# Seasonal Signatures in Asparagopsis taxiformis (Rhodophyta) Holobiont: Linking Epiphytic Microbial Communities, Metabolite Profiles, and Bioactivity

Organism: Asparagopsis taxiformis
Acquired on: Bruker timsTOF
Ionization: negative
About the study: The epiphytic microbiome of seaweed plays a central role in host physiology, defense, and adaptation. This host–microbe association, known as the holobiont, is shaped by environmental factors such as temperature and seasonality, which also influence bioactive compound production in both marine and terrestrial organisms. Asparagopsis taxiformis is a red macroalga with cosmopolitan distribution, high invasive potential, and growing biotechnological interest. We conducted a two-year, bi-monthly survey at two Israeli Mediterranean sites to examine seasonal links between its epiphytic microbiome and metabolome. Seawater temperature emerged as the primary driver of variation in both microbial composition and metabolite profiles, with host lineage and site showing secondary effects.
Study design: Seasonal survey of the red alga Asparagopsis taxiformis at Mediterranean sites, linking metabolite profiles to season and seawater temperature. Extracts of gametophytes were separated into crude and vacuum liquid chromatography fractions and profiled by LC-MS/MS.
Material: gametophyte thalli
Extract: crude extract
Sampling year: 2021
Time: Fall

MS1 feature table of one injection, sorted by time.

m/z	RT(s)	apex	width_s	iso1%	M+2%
118.9518	18	1.4e3	6	-	-
347.0048	30	4.6e3	9	-	-
468.9363	30	4.5e3	7	-	-
276.7479	30	3.8e3	7	-	-
342.8949	30	3.7e3	9	-	-
129.0191	30	3.2e3	11	-	-
162.9633	30	3.1e3	11	-	-
346.0128	30	2.8e3	7	-	-
475.0438	30	2.6e3	9	-	-
313.0370	32	4.6e3	11	-	-
297.1191	32	4.5e3	7	-	-
790.9161	32	4.2e3	7	-	-
393.0419	32	4.2e3	11	-	-
589.1910	32	3.9e3	9	-	-
401.7836	32	3.9e3	7	-	-
302.7891	32	3.8e3	7	-	-
243.0621	32	3.7e3	7	-	-
540.8990	32	3.6e3	7	-	-
412.9479	32	3.6e3	9	-	-
399.7854	32	3.5e3	7	-	-
140.9194	32	3.5e3	13	-	-
142.9169	32	3.4e3	13	-	-
338.8985	34	4.5e3	9	-	-
300.6834	34	3.7e3	13	-	-
382.8465	34	3.6e3	7	-	-
366.9382	34	3.6e3	11	-	-
206.9815	34	3.6e3	7	-	-
320.9929	34	3.4e3	11	-	-
173.0304	34	3.1e3	11	-	-
247.9791	36	4.6e3	9	-	-
425.0398	36	4.0e3	13	-	-
202.8358	36	3.8e3	17	-	-
411.0828	36	3.3e3	7	-	-
312.9560	36	1.9e3	9	-	-
236.9923	37	3.8e3	9	-	-
374.9918	37	3.7e3	12	-	-
287.0108	37	3.5e3	7	-	-
115.0250	37	3.3e3	12	-	-
501.0260	37	3.3e3	9	-	-
144.9992	37	3.1e3	7	-	-
485.0490	37	3.0e3	11	-	-
117.0044	37	2.2e3	7	-	-
261.9594	37	2.1e3	10	-	-
392.7662	37	1.9e3	7	-	-
234.9752	37	1.4e3	9	-	-
342.6754	39	4.3e3	12	-	-
198.8400	39	4.1e3	15	-	-
132.9821	39	3.1e3	12	-	-
220.9959	39	3.1e3	19	-	-
346.6722	39	2.8e3	7	-	-
332.9821	39	1.6e3	7	-	-
254.8175	41	3.2e3	19	-	-
312.8226	41	1.9e3	22	-	-
340.6768	41	1.7e3	8	-	-
104.9747	43	1.7e3	18	-	-
142.9484	44	4.3e3	16	-	-
394.6561	44	2.7e3	13	-	-
215.8487	44	2.2e3	14	-	-
299.8752	44	1.6e3	12	-	-
271.8438	46	4.3e3	14	-	-
261.8370	46	4.2e3	12	-	-
263.8349	46	4.0e3	17	-	-
173.9440	46	2.8e3	18	-	-
292.7735	46	1.4e3	8	-	-
388.6625	47	3.5e3	12	-	-
437.8341	47	1.2e3	9	-	-
166.0145	49	1.9e3	11	-	-
227.8304	51	2.9e3	45	-	-
442.6423	55	1.6e3	17	-	-
563.5532	56	2.4e3	22	-	-
439.6470	57	1.7e3	18	-	-
255.2332	57	1.4e3	19	-	-
337.7400	60	2.4e3	24	-	-
531.6292	62	1.9e3	16	-	-
404.7239	62	1.5e3	10	-	-
146.9491	64	1.7e3	16	-	-
224.8360	65	1.4e3	30	-	-
228.8302	68	1.3e3	8	-	-
174.8812	78	1.2e3	11	-	-
148.9619	80	1.5e3	21	-	-
159.9211	83	2.1e3	31	-	-
178.9252	83	1.6e3	32	-	-
170.8855	84	2.4e3	40	-	-
124.9380	86	2.9e3	40	-	-
170.8451	87	4.3e3	81	-	-
122.9411	87	3.9e3	40	-	-
218.8311	88	2.1e3	71	-	-
176.9288	89	1.6e3	29	-	-
216.8329	91	3.8e3	58	-	-
174.8410	91	3.6e3	81	-	-
164.9088	91	1.8e3	37	-	-
214.8350	96	2.1e3	64	-	-
174.8813	96	1.3e3	17	-	-
254.7496	104	3.6e3	39	-	-
324.7274	105	2.4e3	37	-	-
156.9433	105	1.3e3	5	-	-
184.8229	106	4.1e3	71	-	-
178.8443	107	2.8e3	97	-	-
180.8422	109	2.9e3	69	-	-
354.7201	109	2.2e3	37	-	-
158.8450	110	3.8e3	37	-	-
162.8410	110	3.6e3	36	-	-
180.8270	112	4.1e3	89	-	-
356.7179	112	2.3e3	40	-	-
294.7431	112	1.4e3	26	-	-
330.7208	113	4.2e3	36	-	-
218.9203	115	2.3e3	32	-	-
216.9230	116	2.2e3	26	-	-
166.9306	117	1.7e3	19	-	-
248.7557	119	4.6e3	43	-	-
296.7412	121	1.5e3	17	-	-
255.2328	124	1.2e3	44	-	-
156.9432	126	1.3e3	35	-	-
204.8648	132	3.0e3	51	-	-
202.8672	134	2.1e3	52	-	-
206.8623	134	1.5e3	23	-	-
328.8794	141	1.3e3	5	-	-
117.9288	144	1.5e3	30	-	-
143.9154	163	1.1e3	11	-	-
202.0271	164	1.4e3	10	-	-
246.9294	165	1.2e3	7	-	-
141.0169	183	4.1e3	236	-	-
216.8328	185	1.3e3	11	-	-
246.8168	189	4.3e3	76	-	-
246.9295	199	1.3e3	11	-	-
252.8095	208	1.5e3	43	-	-
100.9856	210	1.3e3	12	-	-
194.9059	212	3.8e3	149	-	-
140.9329	217	3.2e3	39	-	-
143.9156	230	1.3e3	26	-	-
156.9433	234	1.6e3	45	-	-
288.8871	236	1.3e3	31	-	-
372.8227	237	1.4e3	13	-	-
306.8969	238	1.4e3	12	-	-
394.8507	247	2.1e3	135	-	-
328.8796	251	2.5e3	147	-	-
118.8905	252	3.6e3	24	-	-
246.9296	253	1.5e3	78	-	-
420.1874	257	3.8e3	7	-	-
248.7557	260	1.3e3	7	-	-
235.0823	261	3.5e3	23	-	-
612.7562	261	1.4e3	12	-	-
380.7143	262	1.2e3	4	-	-
279.0721	264	3.1e3	27	-	-
204.9132	266	1.5e3	19	-	-
222.9150	270	3.5e3	251	-	-
304.9317	273	2.6e3	14	-	-
288.7682	273	2.0e3	13	-	-
144.9647	273	1.5e3	7	-	-
156.9434	273	1.4e3	17	-	-
283.7786	275	1.5e3	11	-	-
179.0349	278	1.5e3	11	-	-
362.9840	284	2.3e3	10	-	-
288.8087	284	1.7e3	38	-	-
242.1761	285	3.1e3	12	-	-
156.0667	296	3.6e3	9	-	-
452.6289	298	2.1e3	4	-	-
204.9134	298	1.8e3	33	-	-
458.6731	303	2.9e3	8	-	-
286.8116	304	4.5e3	63	-	-
402.8331	304	2.7e3	9	-	-
154.1237	304	2.1e3	9	-	-
456.6754	304	2.0e3	6	-	-
192.8966	304	1.9e3	6	-	-
190.8989	304	1.8e3	7	-	-
460.6715	304	1.8e3	6	-	-
182.9892	305	1.2e3	11	-	-
302.7891	306	2.0e3	10	-	-
460.6336	307	2.5e3	6	-	-
458.6363	307	1.8e3	4	-	-
332.7186	308	2.5e3	21	-	-
299.0449	308	2.4e3	26	-	-
363.1563	308	1.9e3	8	-	-
506.6598	309	3.5e3	8	-	-
190.0507	309	1.9e3	5	-	-
238.8851	310	4.0e3	8	-	-
504.6617	310	3.7e3	8	-	-
194.0623	310	1.2e3	5	-	-
243.9578	311	2.0e3	5	-	-
360.7448	312	4.2e3	6	-	-
362.7423	312	2.2e3	5	-	-
226.8307	312	1.5e3	22	-	-
358.7471	313	3.9e3	5	-	-
350.7349	313	2.3e3	5	-	-
344.7405	313	2.3e3	8	-	-
440.8605	313	1.2e3	21	-	-
240.0789	314	4.2e3	34	-	-
241.0755	316	2.2e3	32	-	-
221.0672	317	4.4e3	30	-	-
408.6895	317	3.9e3	6	-	-
400.6990	318	4.6e3	6	-	-
261.0598	318	3.7e3	30	-	-
480.6165	318	2.5e3	5	-	-
322.7708	318	2.2e3	5	-	-
333.1458	318	2.2e3	9	-	-
500.5799	318	1.9e3	5	-	-
134.8944	318	1.1e3	9	-	-
404.6361	319	3.6e3	8	-	-
504.5761	319	3.6e3	8	-	-
478.6183	319	3.2e3	7	-	-
